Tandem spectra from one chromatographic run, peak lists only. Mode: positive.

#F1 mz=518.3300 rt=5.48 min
picco 86.0945: 12; picco 104.1078: 21; picco 124.9972: 3; picco 125.0072: 4; picco 184.0738: 100; picco 185.0782: 8; picco 186.0788: 5; picco 255.1312: 3; picco 257.1284: 4; picco 287.1235: 3; picco 352.1577: 3; picco 394.1249: 3; picco 406.2272: 2; picco 437.1633: 6; picco 479.3149: 11; picco 479.3375: 3; picco 480.3167: 3; picco 500.3099: 23; picco 501.2757: 4; picco 501.3162: 9; picco 504.2855: 3; picco 518.3236: 52

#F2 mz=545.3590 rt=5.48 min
picco 79.0597: 29; picco 111.0853: 30; picco 149.1498: 30; picco 199.1551: 27; picco 281.1293: 51; picco 284.1964: 76; picco 297.0672: 32; picco 331.1808: 35; picco 345.9818: 37; picco 350.1469: 55; picco 419.0389: 32; picco 444.1949: 42; picco 444.3144: 32; picco 473.2739: 43; picco 485.3159: 63; picco 494.2471: 30; picco 507.1967: 26; picco 508.3039: 100; picco 513.3799: 44; picco 527.3371: 51; picco 529.3158: 65; picco 531.3230: 34

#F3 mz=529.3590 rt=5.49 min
picco 102.1305: 54; picco 148.9928: 61; picco 159.1128: 76; picco 227.1477: 48; picco 277.1578: 73; picco 301.1525: 52; picco 305.0369: 56; picco 309.1126: 49; picco 329.2440: 47; picco 353.0247: 66; picco 368.2484: 59; picco 401.3018: 66; picco 429.7129: 61; picco 441.1365: 65; picco 441.9402: 100; picco 444.1913: 48; picco 488.2557: 83; picco 488.9583: 62; picco 511.3037: 69; picco 511.3457: 61; picco 513.3161: 54; picco 513.3784: 56

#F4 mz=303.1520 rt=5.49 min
picco 152.1124: 46; picco 159.1139: 35; picco 159.1248: 38; picco 163.1178: 25; picco 175.1164: 31; picco 176.0695: 27; picco 183.1133: 26; picco 188.1557: 29; picco 193.1049: 28; picco 203.0452: 26; picco 211.0666: 25; picco 215.1393: 34; picco 217.1944: 28; picco 220.1281: 49; picco 223.0352: 39; picco 225.0802: 42; picco 227.1460: 31; picco 229.1589: 35; picco 257.1844: 32; picco 285.1432: 33; picco 285.1838: 100; picco 303.1534: 60

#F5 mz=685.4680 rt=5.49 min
picco 184.0721: 62; picco 278.0637: 20; picco 325.9371: 26; picco 327.1264: 20; picco 341.0359: 18; picco 355.1311: 22; picco 371.1458: 33; picco 371.1722: 55; picco 372.1508: 29; picco 372.1695: 21; picco 373.1397: 24; picco 373.1720: 100; picco 374.1717: 22; picco 375.1515: 19; picco 375.1712: 44; picco 393.6869: 17; picco 459.2244: 23; picco 579.4229: 27; picco 587.1362: 16; picco 642.3470: 25; picco 645.3627: 17; picco 645.4103: 86

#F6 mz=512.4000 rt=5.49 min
picco 125.0760: 13; picco 170.1576: 14; picco 255.2334: 11; picco 310.1007: 38; picco 312.2899: 47; picco 313.1081: 13; picco 313.2931: 18; picco 338.1003: 26; picco 343.1123: 18; picco 366.0961: 21; picco 384.1044: 12; picco 389.1280: 11; picco 398.1534: 100; picco 399.1363: 14; picco 399.1540: 40; picco 413.8195: 11; picco 433.1181: 68; picco 434.1179: 12; picco 472.1538: 82; picco 472.2080: 11; picco 493.2860: 12; picco 497.3514: 14

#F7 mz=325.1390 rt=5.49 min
picco 155.0329: 27; picco 159.1166: 20; picco 169.0537: 18; picco 172.0779: 18; picco 185.0128: 18; picco 196.0206: 21; picco 202.8594: 34; picco 215.8898: 86; picco 217.8877: 17; picco 243.8810: 87; picco 245.8824: 57; picco 267.1140: 28; picco 269.1241: 18; picco 269.2426: 23; picco 277.1417: 100; picco 278.1526: 27; picco 283.1098: 21; picco 284.0713: 35; picco 285.0734: 20; picco 285.1234: 82; picco 288.0862: 17; picco 307.1910: 18

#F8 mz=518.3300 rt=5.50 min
picco 86.1011: 10; picco 104.1063: 23; picco 184.0744: 100; picco 185.0784: 15; picco 185.1314: 13; picco 269.1909: 9; picco 304.0698: 9; picco 314.0374: 11; picco 345.1204: 8; picco 348.9836: 8; picco 349.1519: 14; picco 366.0742: 9; picco 430.1114: 9; picco 435.0992: 15; picco 435.1192: 10; picco 436.1307: 9; picco 437.1064: 9; picco 479.2934: 20; picco 479.3213: 12; picco 481.1912: 17; picco 500.3137: 17; picco 518.3251: 98

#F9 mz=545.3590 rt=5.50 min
picco 213.1588: 40; picco 213.1716: 34; picco 277.0774: 32; picco 301.1807: 58; picco 320.0477: 45; picco 341.1297: 48; picco 341.1657: 30; picco 393.1584: 38; picco 422.2800: 60; picco 472.1511: 46; picco 485.1212: 34; picco 499.2994: 40; picco 503.2294: 55; picco 507.2275: 82; picco 507.2655: 31; picco 508.2490: 51; picco 527.2834: 100; picco 527.3156: 31; picco 528.3289: 76; picco 529.3611: 88; picco 531.1559: 40; picco 531.3162: 47

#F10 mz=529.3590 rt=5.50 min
picco 170.1093: 80; picco 183.1121: 53; picco 185.1389: 65; picco 205.1222: 54; picco 211.0939: 48; picco 212.2393: 100; picco 269.1853: 56; picco 281.1115: 89; picco 301.1207: 51; picco 305.1346: 56; picco 359.6618: 47; picco 370.1570: 52; picco 375.1357: 68; picco 389.1865: 49; picco 473.2850: 49; picco 497.2469: 77; picco 497.3302: 45; picco 498.9929: 97; picco 501.2681: 45; picco 511.3359: 66; picco 513.3189: 55; picco 514.2845: 56

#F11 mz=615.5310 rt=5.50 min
picco 123.1181: 28; picco 137.1302: 28; picco 145.0307: 43; picco 163.1385: 18; picco 177.0543: 100; picco 189.1314: 32; picco 229.0116: 17; picco 241.1981: 20; picco 319.2594: 17; picco 339.2970: 17; picco 343.0846: 25; picco 503.4114: 26; picco 523.4163: 18; picco 524.4583: 27; picco 532.0311: 17; picco 532.4172: 25; picco 541.4634: 23; picco 559.4471: 23; picco 576.0408: 22; picco 597.4839: 29; picco 598.3600: 26; picco 598.4962: 21

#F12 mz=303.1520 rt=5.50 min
picco 105.0689: 56; picco 145.0995: 36; picco 163.0745: 37; picco 174.0142: 32; picco 191.0973: 32; picco 209.1357: 48; picco 212.2422: 37; picco 215.1432: 48; picco 217.1117: 65; picco 221.1107: 56; picco 221.9507: 44; picco 225.0727: 40; picco 231.1686: 37; picco 239.0543: 38; picco 261.0092: 33; picco 261.0651: 37; picco 262.0323: 45; picco 265.0439: 38; picco 286.1873: 42; picco 287.1520: 37; picco 287.2063: 34; picco 303.1489: 100

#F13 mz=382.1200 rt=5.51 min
picco 93.0681: 20; picco 123.1154: 18; picco 131.0874: 19; picco 145.1019: 30; picco 147.1163: 33; picco 149.1311: 28; picco 243.1715: 18; picco 268.0955: 21; picco 309.0798: 18; picco 310.1007: 100; picco 311.1011: 35; picco 320.0798: 19; picco 335.1508: 39; picco 338.0991: 68; picco 340.1069: 33; picco 341.0168: 19; picco 341.0953: 35; picco 342.1115: 21; picco 342.1684: 23; picco 343.1209: 36; picco 366.0992: 28; picco 368.2218: 31

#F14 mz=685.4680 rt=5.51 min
picco 227.1763: 47; picco 269.1897: 17; picco 329.1641: 41; picco 353.1682: 78; picco 354.1764: 38; picco 371.1750: 36; picco 373.1825: 20; picco 415.1609: 30; picco 519.8396: 20; picco 594.2060: 23; picco 597.3393: 53; picco 597.3647: 60; picco 598.3530: 31; picco 599.1172: 18; picco 641.3391: 100; picco 642.3379: 37; picco 642.3614: 16; picco 643.3519: 26; picco 645.3959: 25; picco 647.4065: 21; picco 669.3953: 17; picco 685.4741: 25

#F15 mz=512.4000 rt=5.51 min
picco 107.0788: 10; picco 269.1910: 10; picco 310.1012: 13; picco 311.1004: 9; picco 312.2855: 26; picco 313.1097: 35; picco 328.0782: 10; picco 338.0927: 25; picco 369.1113: 10; picco 383.1755: 13; picco 387.1014: 29; picco 398.1511: 39; picco 399.1569: 11; picco 428.1157: 14; picco 432.2958: 9; picco 433.1164: 100; picco 434.1157: 12; picco 453.2509: 11; picco 472.1509: 47; picco 472.2323: 9; picco 475.1582: 11; picco 497.2557: 13

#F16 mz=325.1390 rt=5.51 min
picco 123.1160: 33; picco 156.9810: 28; picco 159.1161: 31; picco 170.9957: 28; picco 189.8628: 25; picco 202.8650: 43; picco 215.8867: 42; picco 224.0260: 32; picco 227.1080: 40; picco 243.8848: 100; picco 244.8950: 34; picco 245.8795: 25; picco 252.1562: 29; picco 277.1267: 27; picco 277.1462: 64; picco 283.1479: 45; picco 284.1288: 36; picco 284.1470: 30; picco 284.1696: 35; picco 306.2030: 25; picco 306.2758: 25; picco 307.1934: 68

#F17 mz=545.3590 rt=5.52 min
picco 175.0251: 35; picco 175.1192: 65; picco 238.0116: 52; picco 255.0366: 37; picco 271.2389: 46; picco 295.1155: 39; picco 316.9642: 100; picco 325.1440: 59; picco 333.1680: 68; picco 369.0457: 43; picco 373.3043: 46; picco 385.1987: 73; picco 391.2094: 40; picco 432.4729: 40; picco 466.0566: 40; picco 467.1749: 38; picco 475.3111: 38; picco 505.2510: 37; picco 527.2987: 39; picco 527.3394: 41; picco 528.3539: 51; picco 529.3302: 79

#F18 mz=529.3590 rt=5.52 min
picco 149.1318: 26; picco 163.0355: 24; picco 185.0092: 41; picco 188.1455: 37; picco 265.1425: 33; picco 285.1846: 29; picco 358.2009: 27; picco 453.3009: 55; picco 490.1904: 25; picco 490.2185: 27; picco 495.2798: 28; picco 497.2571: 66; picco 498.4156: 35; picco 511.2666: 24; picco 511.3063: 38; picco 511.3356: 100; picco 512.3182: 25; picco 513.2805: 46; picco 513.3256: 40; picco 513.3486: 80; picco 514.3589: 23; picco 515.2618: 72

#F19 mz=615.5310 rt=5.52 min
picco 73.0309: 33; picco 109.1030: 13; picco 135.1197: 13; picco 145.0308: 44; picco 177.0552: 100; picco 178.0615: 15; picco 184.0755: 11; picco 185.1377: 14; picco 202.0136: 13; picco 215.0177: 12; picco 278.2249: 14; picco 297.1873: 20; picco 337.2722: 15; picco 341.2898: 13; picco 350.1653: 15; picco 449.3091: 20; picco 505.2537: 17; picco 517.3412: 14; picco 523.4540: 34; picco 587.3756: 17; picco 597.4788: 33; picco 598.4950: 15

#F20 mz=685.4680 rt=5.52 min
picco 87.0447: 38; picco 135.0769: 44; picco 172.9899: 30; picco 184.0649: 35; picco 184.0768: 33; picco 186.9977: 23; picco 287.0595: 28; picco 291.0441: 29; picco 291.0939: 28; picco 353.1758: 25; picco 353.2057: 47; picco 354.1511: 48; picco 354.1830: 24; picco 369.1474: 34; picco 372.1533: 42; picco 373.1563: 65; picco 373.1807: 100; picco 375.1593: 51; picco 405.0608: 33; picco 560.5735: 24; picco 654.1165: 22; picco 685.4629: 32

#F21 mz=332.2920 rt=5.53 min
picco 91.0541: 14; picco 240.2699: 100; picco 241.2722: 14; picco 259.1158: 12; picco 315.1396: 11

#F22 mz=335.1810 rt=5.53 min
picco 133.1028: 89; picco 137.0453: 42; picco 149.1337: 47; picco 162.8591: 45; picco 195.0219: 47; picco 236.2482: 51; picco 253.0509: 54; picco 254.0862: 48; picco 255.0530: 48; picco 275.1374: 42; picco 281.1123: 54; picco 290.1613: 47; picco 295.0855: 43; picco 295.1752: 48; picco 317.2019: 54; picco 318.1750: 56; picco 318.1910: 55; picco 319.2215: 80; picco 319.2492: 47; picco 320.2163: 49; picco 333.1150: 49; picco 335.1836: 100

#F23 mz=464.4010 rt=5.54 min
picco 164.0702: 3; picco 174.1286: 7; picco 199.0172: 4; picco 273.1958: 3; picco 290.1711: 2; picco 307.2685: 4; picco 324.2961: 5; picco 364.3216: 35; picco 365.3266: 8; picco 377.2397: 2; picco 385.1507: 3; picco 405.2527: 3; picco 412.2411: 2; picco 423.1628: 2; picco 425.1786: 3; picco 425.2677: 100; picco 425.3605: 3; picco 426.2686: 24; picco 427.2821: 2; picco 445.3282: 4; picco 449.3023: 3; picco 464.4076: 57

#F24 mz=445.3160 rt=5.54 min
picco 69.0734: 35; picco 111.0831: 25; picco 151.0762: 37; picco 165.0833: 23; picco 173.1318: 23; picco 183.1163: 21; picco 199.0284: 37; picco 207.1044: 25; picco 209.1186: 29; picco 235.1310: 34; picco 263.1656: 100; picco 282.0576: 32; picco 330.1328: 26; picco 362.1526: 24; picco 363.1837: 24; picco 365.1224: 30; picco 367.1457: 25; picco 409.3077: 28; picco 411.2642: 23; picco 427.2832: 21; picco 427.3234: 42; picco 429.2667: 52

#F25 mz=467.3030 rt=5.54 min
picco 105.0700: 3; picco 109.1048: 4; picco 159.1179: 3; picco 184.0750: 3; picco 199.1504: 3; picco 289.1813: 5; picco 303.1726: 5; picco 310.0787: 3; picco 324.1348: 4; picco 325.1658: 3; picco 372.0844: 3; picco 383.2209: 3; picco 387.2458: 10; picco 395.1838: 3; picco 425.2668: 100; picco 426.2706: 46; picco 427.2482: 3; picco 427.2749: 6; picco 449.3149: 4; picco 451.2763: 5; picco 451.3100: 10; picco 453.3470: 5

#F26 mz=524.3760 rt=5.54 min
picco 86.0988: 16; picco 104.1080: 26; picco 124.9971: 6; picco 125.0073: 7; picco 184.0738: 100; picco 184.1743: 15; picco 195.1005: 8; picco 277.1898: 7; picco 303.1502: 6; picco 307.2242: 11; picco 317.1708: 6; picco 335.2260: 7; picco 427.0625: 14; picco 440.2648: 8; picco 485.3218: 11; picco 495.2770: 9; picco 506.3571: 36; picco 507.3062: 7; picco 507.3427: 9; picco 508.3644: 6; picco 515.7286: 6; picco 524.3715: 94

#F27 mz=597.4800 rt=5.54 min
picco 107.0940: 36; picco 144.0882: 84; picco 159.1172: 100; picco 272.3066: 39; picco 281.1003: 36; picco 283.1649: 41; picco 294.0946: 46; picco 299.1974: 88; picco 317.2058: 73; picco 318.2158: 96; picco 382.3316: 47; picco 384.3163: 69; picco 387.2405: 76; picco 450.4964: 36; picco 525.4490: 70; picco 549.1937: 59; picco 557.1110: 35; picco 558.2863: 45; picco 567.3102: 90; picco 579.4192: 37; picco 579.4389: 43; picco 580.4356: 42

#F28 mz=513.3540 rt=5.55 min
picco 145.0995: 2; picco 235.1694: 1; picco 257.0327: 1; picco 293.2761: 1; picco 359.0741: 1; picco 395.2668: 1; picco 398.2461: 1; picco 403.2411: 1; picco 410.2679: 1; picco 429.3073: 1; picco 430.2578: 3; picco 455.2781: 1; picco 473.1417: 1; picco 473.2385: 2; picco 476.2534: 1; picco 483.2622: 1; picco 495.2977: 1; picco 495.3467: 2; picco 496.3637: 2; picco 497.2908: 1; picco 499.2933: 1; picco 513.3536: 100

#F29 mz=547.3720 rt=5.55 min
picco 107.0876: 24; picco 173.1310: 19; picco 196.1207: 31; picco 209.1187: 22; picco 219.0124: 33; picco 238.1489: 18; picco 247.1829: 18; picco 253.1028: 19; picco 335.0985: 69; picco 349.2264: 67; picco 355.1719: 28; picco 409.0149: 100; picco 461.2814: 18; picco 484.2653: 19; picco 507.3087: 57; picco 509.3206: 23; picco 510.2551: 25; picco 528.2886: 22; picco 529.3632: 35; picco 530.3401: 31; picco 532.4485: 20; picco 545.3426: 25

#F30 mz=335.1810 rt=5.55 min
picco 95.0875: 54; picco 138.9845: 56; picco 159.1101: 46; picco 180.1001: 48; picco 181.0956: 41; picco 191.0346: 59; picco 193.1007: 69; picco 198.1683: 49; picco 201.0897: 60; picco 221.1148: 47; picco 241.2765: 57; picco 242.2747: 43; picco 253.0570: 85; picco 254.0264: 63; picco 261.1460: 64; picco 275.1764: 45; picco 293.1602: 55; picco 295.1038: 100; picco 303.1848: 45; picco 317.2190: 55; picco 322.1083: 79; picco 335.1797: 86

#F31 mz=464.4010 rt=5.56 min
picco 131.0852: 5; picco 152.1076: 8; picco 164.0723: 11; picco 174.1309: 5; picco 175.1347: 10; picco 219.1690: 5; picco 239.1754: 5; picco 241.1603: 7; picco 265.1949: 5; picco 273.1969: 8; picco 349.1682: 7; picco 364.3247: 8; picco 367.1383: 5; picco 383.0774: 5; picco 391.1625: 5; picco 423.2124: 5; picco 425.1662: 7; picco 425.2685: 100; picco 426.2723: 14; picco 431.3212: 5; picco 445.3408: 5; picco 446.3619: 7

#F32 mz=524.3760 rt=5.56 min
picco 86.0983: 17; picco 104.1073: 30; picco 184.0743: 100; picco 184.1708: 32; picco 185.0746: 7; picco 225.0877: 6; picco 325.2144: 20; picco 326.3075: 10; picco 335.2206: 12; picco 378.0090: 6; picco 436.9380: 7; picco 465.1717: 11; picco 465.3438: 7; picco 482.2813: 14; picco 483.2683: 7; picco 483.3112: 9; picco 485.3223: 10; picco 506.3614: 53; picco 507.3394: 7; picco 508.4764: 12; picco 509.3357: 6; picco 524.3750: 84

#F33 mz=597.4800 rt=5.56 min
picco 95.0892: 29; picco 109.0660: 30; picco 145.0986: 40; picco 165.0306: 64; picco 198.1534: 31; picco 235.0657: 29; picco 237.1557: 31; picco 243.2112: 40; picco 267.1259: 38; picco 268.2629: 32; picco 299.1993: 51; picco 301.2191: 31; picco 317.2112: 59; picco 318.2092: 57; picco 326.3116: 31; picco 451.2179: 35; picco 478.3225: 39; picco 517.1144: 45; picco 555.2138: 39; picco 579.4333: 100; picco 580.3788: 32; picco 581.3881: 50

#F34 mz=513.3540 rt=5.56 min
picco 119.0462: 1; picco 142.1253: 1; picco 163.0391: 1; picco 211.0356: 3; picco 282.9398: 1; picco 292.1005: 1; picco 325.1875: 2; picco 326.1447: 2; picco 327.1602: 2; picco 342.1440: 1; picco 349.1306: 2; picco 367.1311: 1; picco 392.1185: 2; picco 441.1509: 2; picco 455.2167: 1; picco 459.8046: 2; picco 472.3163: 1; picco 494.2523: 1; picco 495.3372: 2; picco 495.3656: 1; picco 498.2979: 2; picco 513.3509: 100

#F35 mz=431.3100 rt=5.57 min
picco 81.0683: 29; picco 125.0934: 34; picco 148.1260: 79; picco 160.1013: 65; picco 260.1785: 42; picco 263.0919: 37; picco 272.1711: 37; picco 326.9626: 43; picco 339.1440: 68; picco 339.2873: 51; picco 348.1513: 53; picco 349.1522: 100; picco 351.1495: 41; picco 352.1769: 43; picco 389.1248: 35; picco 392.0050: 37; picco 393.3080: 29; picco 413.2380: 40; picco 413.2976: 36; picco 415.0319: 32; picco 415.0560: 62; picco 417.0499: 37

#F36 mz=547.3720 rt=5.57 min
picco 135.1244: 60; picco 175.1169: 35; picco 178.0087: 34; picco 184.0784: 100; picco 198.1237: 39; picco 231.1245: 58; picco 237.1086: 32; picco 277.1148: 44; picco 307.2019: 42; picco 364.1000: 48; picco 370.3138: 34; picco 399.1625: 39; picco 417.1620: 35; picco 447.2084: 33; picco 463.3206: 34; picco 463.9950: 53; picco 474.4071: 56; picco 498.2714: 36; picco 509.2377: 43; picco 528.3176: 36; picco 529.2258: 54; picco 531.3590: 43

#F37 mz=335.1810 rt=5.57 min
picco 109.1020: 95; picco 121.1008: 63; picco 149.1339: 46; picco 163.1527: 47; picco 166.0078: 70; picco 186.1340: 66; picco 197.8659: 48; picco 207.0420: 90; picco 237.0630: 47; picco 253.1388: 65; picco 261.1443: 76; picco 261.2139: 47; picco 278.2890: 58; picco 295.0926: 100; picco 298.0954: 65; picco 320.0967: 52; picco 321.1564: 57

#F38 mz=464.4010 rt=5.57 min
picco 92.0430: 31; picco 117.0680: 32; picco 123.1142: 88; picco 161.1278: 31; picco 166.1237: 58; picco 177.0475: 49; picco 225.0856: 31; picco 229.0708: 56; picco 307.1883: 41; picco 323.2194: 31; picco 380.1806: 36; picco 383.1400: 50; picco 394.1998: 78; picco 396.1390: 100; picco 405.2100: 55; picco 424.1410: 32; picco 425.2236: 37; picco 425.2662: 82; picco 427.2424: 55; picco 427.2679: 65; picco 431.2624: 34; picco 449.3526: 37

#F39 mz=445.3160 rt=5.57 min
picco 100.0761: 46; picco 115.0403: 16; picco 124.1151: 65; picco 159.0656: 100; picco 159.0827: 14; picco 159.1159: 14; picco 232.1201: 29; picco 237.0844: 15; picco 288.1821: 42; picco 326.8070: 17; picco 332.1600: 14; picco 366.1060: 16; picco 384.2165: 18; picco 387.2626: 13; picco 387.2904: 16; picco 403.1565: 18; picco 404.1473: 15; picco 404.2105: 18; picco 405.2056: 16; picco 409.2698: 20; picco 427.3317: 21; picco 429.2979: 24

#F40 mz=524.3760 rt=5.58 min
picco 86.0984: 14; picco 104.1084: 21; picco 184.0739: 100; picco 184.1677: 25; picco 225.0918: 8; picco 254.2088: 8; picco 271.2448: 7; picco 326.3017: 8; picco 465.0616: 8; picco 480.4780: 6; picco 483.3174: 9; picco 484.1793: 13; picco 485.0927: 6; picco 485.2517: 7; picco 485.3170: 6; picco 506.3586: 37; picco 507.3217: 8; picco 507.3549: 7; picco 508.3521: 6; picco 509.4525: 6; picco 509.4843: 9; picco 524.3708: 72

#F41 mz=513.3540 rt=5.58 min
picco 135.0791: 1; picco 197.0076: 1; picco 255.0998: 1; picco 260.0208: 1; picco 270.9546: 1; picco 276.9456: 1; picco 312.9691: 4; picco 318.7854: 1; picco 336.1423: 1; picco 345.2324: 1; picco 346.1831: 1; picco 353.1693: 2; picco 354.2576: 2; picco 358.7400: 1; picco 371.0551: 2; picco 452.2301: 1; picco 473.1101: 1; picco 476.1598: 1; picco 495.2544: 1; picco 495.2781: 1; picco 497.2717: 2; picco 513.3546: 100

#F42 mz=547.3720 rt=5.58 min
picco 184.0726: 45; picco 201.1213: 50; picco 221.0298: 34; picco 271.0891: 46; picco 275.2417: 34; picco 282.1076: 48; picco 344.3414: 32; picco 345.0596: 42; picco 361.1240: 100; picco 361.1714: 43; picco 366.1069: 50; picco 381.2221: 45; picco 447.9639: 42; picco 455.2189: 39; picco 483.3043: 53; picco 497.3292: 47; picco 501.2508: 36; picco 503.2051: 45; picco 505.2411: 43; picco 509.2824: 43; picco 512.1795: 35; picco 529.3123: 40

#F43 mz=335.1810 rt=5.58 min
picco 95.0904: 36; picco 98.1096: 36; picco 105.0710: 56; picco 109.1027: 36; picco 121.1015: 38; picco 147.1169: 60; picco 175.1484: 38; picco 181.1059: 29; picco 196.1313: 35; picco 197.2480: 35; picco 213.0004: 28; picco 222.1485: 46; picco 251.1051: 46; picco 253.0470: 39; picco 263.2403: 100; picco 277.1784: 40; picco 277.2026: 30; picco 280.2344: 39; picco 294.2381: 53; picco 294.2536: 38; picco 317.1829: 38; picco 320.2263: 69

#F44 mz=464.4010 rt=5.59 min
picco 131.9511: 21; picco 166.1252: 100; picco 169.0763: 25; picco 202.1626: 21; picco 222.1496: 21; picco 302.1949: 24; picco 355.2477: 22; picco 393.3097: 28; picco 401.2029: 22; picco 417.1089: 25; picco 417.3016: 32; picco 423.3384: 29; picco 424.1720: 27; picco 425.2146: 24; picco 432.2543: 23; picco 437.3203: 22; picco 446.2183: 22; picco 447.2975: 29; picco 449.2812: 23; picco 449.3129: 37; picco 450.2054: 22; picco 464.4062: 24

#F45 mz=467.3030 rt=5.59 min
picco 112.9682: 11; picco 123.1113: 14; picco 139.9549: 14; picco 159.1109: 14; picco 166.1234: 54; picco 167.1248: 15; picco 187.1522: 17; picco 230.0438: 14; picco 355.2292: 12; picco 377.1981: 13; picco 384.1577: 14; picco 392.1953: 15; picco 393.2163: 14; picco 405.3080: 11; picco 427.1650: 22; picco 427.2516: 24; picco 427.2845: 17; picco 449.2951: 17; picco 451.2813: 29; picco 451.3155: 20; picco 453.3310: 17; picco 467.3097: 100

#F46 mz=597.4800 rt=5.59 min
picco 81.0708: 18; picco 174.1338: 20; picco 240.0855: 24; picco 299.1986: 17; picco 317.2139: 100; picco 324.1327: 18; picco 354.1391: 16; picco 355.2235: 19; picco 356.2317: 17; picco 371.1827: 20; picco 381.2141: 24; picco 382.3418: 19; picco 401.1536: 19; picco 429.1449: 16; picco 467.1979: 19; picco 519.2472: 16; picco 539.3206: 16; picco 557.2852: 16; picco 561.4773: 25; picco 579.3727: 18; picco 579.4329: 30; picco 582.2150: 17

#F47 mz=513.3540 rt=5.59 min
picco 109.1057: 1; picco 145.1017: 1; picco 200.0135: 1; picco 259.0034: 1; picco 267.0190: 1; picco 271.9936: 1; picco 281.1070: 1; picco 285.1584: 1; picco 333.2146: 1; picco 341.9741: 2; picco 430.9737: 1; picco 437.0922: 1; picco 437.2787: 1; picco 459.2767: 1; picco 469.2507: 1; picco 471.1590: 2; picco 473.1188: 3; picco 475.1081: 1; picco 481.3559: 1; picco 495.2996: 1; picco 497.2979: 1; picco 513.3537: 100

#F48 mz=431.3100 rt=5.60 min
picco 133.1014: 4; picco 203.1394: 4; picco 225.1714: 4; picco 271.1143: 12; picco 286.1376: 6; picco 293.2116: 4; picco 311.1620: 5; picco 349.1537: 7; picco 351.1465: 5; picco 351.1664: 11; picco 351.1884: 7; picco 352.1578: 7; picco 352.1787: 16; picco 352.2272: 5; picco 353.1769: 40; picco 371.9828: 6; picco 391.2855: 5; picco 395.2857: 5; picco 413.2967: 7; picco 413.3173: 6; picco 415.4388: 6; picco 431.3106: 100

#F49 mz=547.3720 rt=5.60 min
picco 119.0832: 47; picco 195.1033: 34; picco 253.1280: 34; picco 272.9384: 66; picco 274.7798: 75; picco 282.0872: 34; picco 296.0932: 36; picco 335.2141: 53; picco 395.1526: 47; picco 459.2072: 41; picco 459.2487: 46; picco 466.1741: 47; picco 466.2110: 64; picco 473.0761: 42; picco 482.2383: 54; picco 507.2300: 90; picco 509.2805: 65; picco 510.2118: 56; picco 529.3172: 54; picco 529.3606: 44; picco 530.3288: 100; picco 532.2845: 35

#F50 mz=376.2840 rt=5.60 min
picco 97.0929: 11; picco 102.0913: 13; picco 134.9882: 10; picco 147.1172: 10; picco 157.1045: 15; picco 162.0975: 9; picco 293.1941: 11; picco 302.1945: 61; picco 311.2743: 12; picco 311.2951: 66; picco 317.2168: 9; picco 329.2079: 9; picco 334.2357: 8; picco 335.1678: 16; picco 335.2640: 11; picco 339.2077: 27; picco 342.2549: 13; picco 357.2180: 11; picco 358.2416: 13; picco 360.2656: 12; picco 368.3522: 100; picco 369.3540: 22

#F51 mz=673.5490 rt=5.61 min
picco 59.0509: 16; picco 95.0793: 20; picco 112.0891: 9; picco 113.0214: 11; picco 123.0778: 10; picco 133.1049: 11; picco 140.1059: 10; picco 184.0730: 100; picco 212.1617: 11; picco 216.1400: 13; picco 234.0587: 10; picco 251.1349: 17; picco 283.2722: 13; picco 321.2404: 11; picco 369.3807: 13; picco 375.2402: 16; picco 484.2669: 22; picco 499.1910: 21; picco 535.3979: 11; picco 628.1407: 9; picco 638.0554: 10; picco 645.2524: 9

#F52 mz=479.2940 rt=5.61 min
picco 95.0857: 3; picco 97.1011: 4; picco 109.0981: 3; picco 202.0866: 3; picco 203.1034: 3; picco 263.2419: 3; picco 264.2385: 5; picco 275.0234: 3; picco 293.2069: 3; picco 337.2731: 100; picco 338.2777: 49; picco 339.2728: 6; picco 393.2062: 3; picco 399.9413: 3; picco 418.2477: 4; picco 419.1307: 5; picco 427.3139: 4; picco 437.1937: 5; picco 438.1930: 8; picco 445.2982: 6; picco 460.3121: 4; picco 461.2496: 3

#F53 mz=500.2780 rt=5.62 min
picco 99.0757: 22; picco 163.0706: 24; picco 164.0111: 21; picco 222.0274: 23; picco 260.1259: 22; picco 303.2026: 36; picco 310.2232: 21; picco 312.7550: 39; picco 324.1753: 25; picco 325.2547: 22; picco 337.2730: 100; picco 340.3599: 59; picco 357.2318: 44; picco 373.1182: 21; picco 414.1496: 22; picco 441.3769: 35; picco 457.2384: 48; picco 482.3605: 31; picco 483.3479: 27; picco 485.2978: 61; picco 485.3687: 21; picco 486.2872: 22

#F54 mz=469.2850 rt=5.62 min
picco 81.0727: 36; picco 105.0709: 36; picco 121.1035: 28; picco 165.0924: 43; picco 171.1206: 31; picco 175.1148: 30; picco 191.1082: 35; picco 212.1219: 27; picco 232.0841: 38; picco 247.2063: 35; picco 250.1193: 40; picco 264.1495: 28; picco 310.0158: 30; picco 365.2471: 49; picco 407.2923: 27; picco 424.2383: 30; picco 436.3062: 32; picco 440.3257: 35; picco 451.2838: 70; picco 451.3202: 44; picco 453.2986: 43; picco 453.3347: 100

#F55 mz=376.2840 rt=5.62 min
picco 95.0882: 8; picco 102.0934: 25; picco 122.0698: 17; picco 123.1178: 17; picco 140.0843: 10; picco 302.1953: 23; picco 303.2026: 14; picco 311.2974: 48; picco 334.1599: 17; picco 335.1295: 9; picco 335.1614: 21; picco 335.2208: 12; picco 336.1765: 20; picco 337.1024: 31; picco 337.1929: 15; picco 338.1855: 12; picco 339.1962: 15; picco 339.2151: 11; picco 361.2554: 12; picco 368.3492: 100; picco 369.3537: 12; picco 376.2784: 10

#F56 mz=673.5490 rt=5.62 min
picco 86.0947: 21; picco 145.1057: 17; picco 163.1371: 22; picco 184.0740: 100; picco 307.0821: 25; picco 361.1535: 22; picco 369.1547: 19; picco 378.1717: 22; picco 385.1731: 20; picco 386.1526: 32; picco 436.1891: 20; picco 448.2247: 18; picco 506.2392: 18; picco 533.2599: 30; picco 535.4020: 25; picco 550.5684: 18; picco 553.1137: 23; picco 574.0975: 68; picco 632.3063: 21; picco 648.8196: 25; picco 657.5171: 23; picco 661.6404: 19

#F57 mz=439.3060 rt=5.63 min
picco 283.2639: 28; picco 284.2669: 4; picco 300.2905: 9; picco 340.3207: 100; picco 341.3251: 21; picco 342.3330: 2; picco 384.3461: 3; picco 421.3132: 2

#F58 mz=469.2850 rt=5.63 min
picco 145.1031: 5; picco 149.0945: 4; picco 163.1039: 4; picco 163.1169: 4; picco 184.0626: 4; picco 231.1649: 4; picco 270.0526: 4; picco 299.0786: 4; picco 333.1516: 4; picco 339.1590: 4; picco 419.3383: 5; picco 427.1872: 6; picco 430.1457: 8; picco 435.2930: 7; picco 450.2741: 5; picco 451.2957: 8; picco 451.3184: 4; picco 453.2708: 4; picco 453.3294: 4; picco 454.3326: 5; picco 459.3065: 4; picco 469.2895: 100

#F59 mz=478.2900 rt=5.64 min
picco 147.1176: 59; picco 235.0916: 26; picco 244.1335: 43; picco 251.0704: 41; picco 269.1691: 31; picco 287.2054: 28; picco 306.2809: 36; picco 337.2724: 100; picco 340.1168: 28; picco 351.1976: 26; picco 358.9678: 38; picco 379.1360: 73; picco 408.6848: 31; picco 421.1473: 44; picco 436.1620: 27; picco 437.1150: 29; picco 437.1791: 75; picco 437.2024: 25; picco 439.2662: 28; picco 461.3856: 26; picco 462.2098: 74; picco 468.9144: 46

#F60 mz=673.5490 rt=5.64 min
picco 106.0745: 8; picco 125.0028: 15; picco 163.1460: 14; picco 184.0732: 100; picco 249.0364: 15; picco 294.9296: 9; picco 318.2130: 11; picco 321.2339: 9; picco 325.1824: 11; picco 396.1671: 14; picco 431.7112: 9; picco 476.2462: 17; picco 496.3995: 17; picco 513.0363: 9; picco 517.3690: 10; picco 535.3899: 14; picco 535.4309: 15; picco 629.4119: 12; picco 633.2217: 13; picco 640.3921: 11; picco 655.3942: 12; picco 658.3524: 9

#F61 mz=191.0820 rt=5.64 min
picco 68.9385: 12; picco 98.9717: 14; picco 105.0721: 15; picco 105.9648: 20; picco 119.0222: 13; picco 125.1138: 18; picco 135.0733: 9; picco 135.1179: 34; picco 149.0278: 35; picco 149.0414: 14; picco 149.0889: 9; picco 151.0518: 35; picco 151.0634: 71; picco 153.0068: 11; picco 163.0152: 9; picco 172.0305: 8; picco 173.1048: 8; picco 176.0776: 18; picco 177.1258: 8; picco 178.0793: 42; picco 179.0905: 9; picco 191.0847: 100

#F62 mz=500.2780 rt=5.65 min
picco 134.1051: 38; picco 142.0813: 35; picco 161.1300: 43; picco 181.0206: 39; picco 185.0077: 50; picco 199.1185: 45; picco 231.0464: 64; picco 275.1997: 80; picco 293.0947: 87; picco 301.1752: 42; picco 306.2778: 41; picco 322.1965: 55; picco 412.1479: 36; picco 422.7333: 56; picco 424.3035: 49; picco 445.1874: 64; picco 448.2702: 100; picco 449.2727: 45; picco 459.2922: 42; picco 466.3007: 51; picco 483.3481: 69; picco 485.2873: 94

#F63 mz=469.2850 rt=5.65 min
picco 107.0826: 8; picco 129.0072: 6; picco 161.0948: 5; picco 173.0923: 4; picco 185.1304: 3; picco 230.0705: 5; picco 255.2103: 3; picco 296.2169: 4; picco 297.1015: 5; picco 327.2357: 5; picco 368.3455: 4; picco 387.2066: 6; picco 407.2932: 4; picco 427.2683: 4; picco 429.1122: 3; picco 430.1437: 3; picco 448.2897: 5; picco 451.2719: 7; picco 451.3181: 8; picco 453.2749: 5; picco 454.3418: 6; picco 469.2898: 100

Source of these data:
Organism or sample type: Lecanicillium psalliotae
Instrument: Xevo TQ MS
Sample: strain: H35; medium: brown rice
Project: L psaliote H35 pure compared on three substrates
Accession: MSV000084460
